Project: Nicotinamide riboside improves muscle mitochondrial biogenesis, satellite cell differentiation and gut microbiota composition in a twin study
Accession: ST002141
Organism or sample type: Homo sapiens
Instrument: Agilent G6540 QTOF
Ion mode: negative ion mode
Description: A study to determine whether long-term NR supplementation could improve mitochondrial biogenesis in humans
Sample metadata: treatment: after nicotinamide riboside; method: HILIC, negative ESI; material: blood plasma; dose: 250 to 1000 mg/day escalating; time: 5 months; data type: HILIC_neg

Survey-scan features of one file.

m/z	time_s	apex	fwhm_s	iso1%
294.986	154	1.4e3	24	-
228.038	157	1.8e3	19	-
358.995	159	1.5e3	36	-
350.992	161	1.3e3	41	-
324.991	161	1.3e3	26	-
318.985	172	1.6e3	8	-
326.991	172	1.8e3	80	-
391.000	177	1.4e3	17	-
258.999	179	1.3e3	12	-
528.264	183	1.7e3	10	27
276.992	185	1.3e3	7	-
308.997	186	1.3e3	29	-
514.284	186	1.7e3	5	-
380.845	190	3.0e3	6	-
632.728	190	2.6e3	6	-
800.649	190	2.5e3	5	30
716.689	190	2.4e3	6	-
884.611	191	1.9e3	6	47
718.688	191	1.4e3	6	-
548.767	191	2.7e3	6	-
970.572	191	2.2e3	4	-
634.728	192	1.4e3	5	-
1138.496	192	1.3e3	4	53
296.883	192	5.4e3	6	-
212.921	192	1.9e3	4	-
1052.533	192	1.5e3	4	49
128.960	193	2.8e4	6	3
464.805	193	3.0e3	6	-
118.931	195	1.9e3	2	-
68.996	196	1.8e3	3	-
1004.081	196	1.9e3	4	-
1006.077	196	1.3e3	4	-
108.902	197	6.9e3	12	-
1002.081	197	1.8e3	4	-
258.764	202	1.4e3	14	-
332.697	202	1.8e3	12	-
955.973	202	1.7e3	11	-
342.988	202	1.3e3	16	-
396.994	202	1.3e3	34	-
110.899	203	5.6e3	13	-
1004.080	203	1.4e3	9	-
134.865	203	2.2e3	7	-
458.992	203	1.6e3	32	-
94.925	204	2.1e3	9	-
448.997	204	1.4e3	13	-
554.999	204	1.3e3	53	-
132.868	205	1.6e3	7	-
687.005	205	1.4e3	8	-
92.928	205	2.3e3	12	-
468.995	206	1.4e3	29	-
423.000	207	1.4e3	23	-
613.000	207	1.3e3	22	-
473.001	207	1.3e3	12	-
350.993	207	1.4e3	26	-
384.996	208	1.3e3	13	-
356.997	209	1.4e3	21	-
334.996	211	1.4e3	6	-
440.996	217	1.4e3	32	-
406.995	218	1.3e3	43	-
408.993	219	1.6e3	54	-
316.993	222	1.6e3	23	-
314.992	222	1.4e3	19	-
243.063	224	3.9e3	5	-
294.987	225	1.5e3	31	-
350.992	232	1.6e3	31	-
308.997	232	1.3e3	45	-
264.993	232	1.9e3	38	-
314.990	232	1.5e3	14	-
294.985	234	1.8e3	45	-
326.991	235	1.7e3	73	-
300.995	235	1.5e3	18	-
276.993	236	1.6e3	26	-
268.987	240	1.3e3	67	-
358.995	241	1.8e3	43	-
264.993	241	1.6e3	10	-
376.991	241	1.4e3	47	-
356.996	243	1.4e3	48	-
564.998	245	1.3e3	58	-
394.986	249	1.3e3	26	-
318.990	249	1.3e3	13	-
344.985	251	1.7e3	21	-
308.999	252	1.6e3	31	-
374.991	253	1.7e3	72	-
376.988	253	1.4e3	28	-
162.983	255	1.6e3	68	-
144.992	255	1.6e3	44	-
494.995	255	1.3e3	6	-
344.984	258	1.3e3	18	-
264.993	260	1.6e3	26	-
68.996	260	3.8e3	70	-
418.997	265	1.3e3	5	-
318.987	265	1.4e3	18	-
244.987	266	2.4e3	46	-
352.993	266	1.3e3	15	-
128.035	268	4.2e3	4	-
91.004	269	8.1e3	75	-
194.989	270	2.3e3	45	-
306.998	273	1.3e3	6	-
966.001	273	4.5e3	73	-
520.911	276	5.4e3	12	11
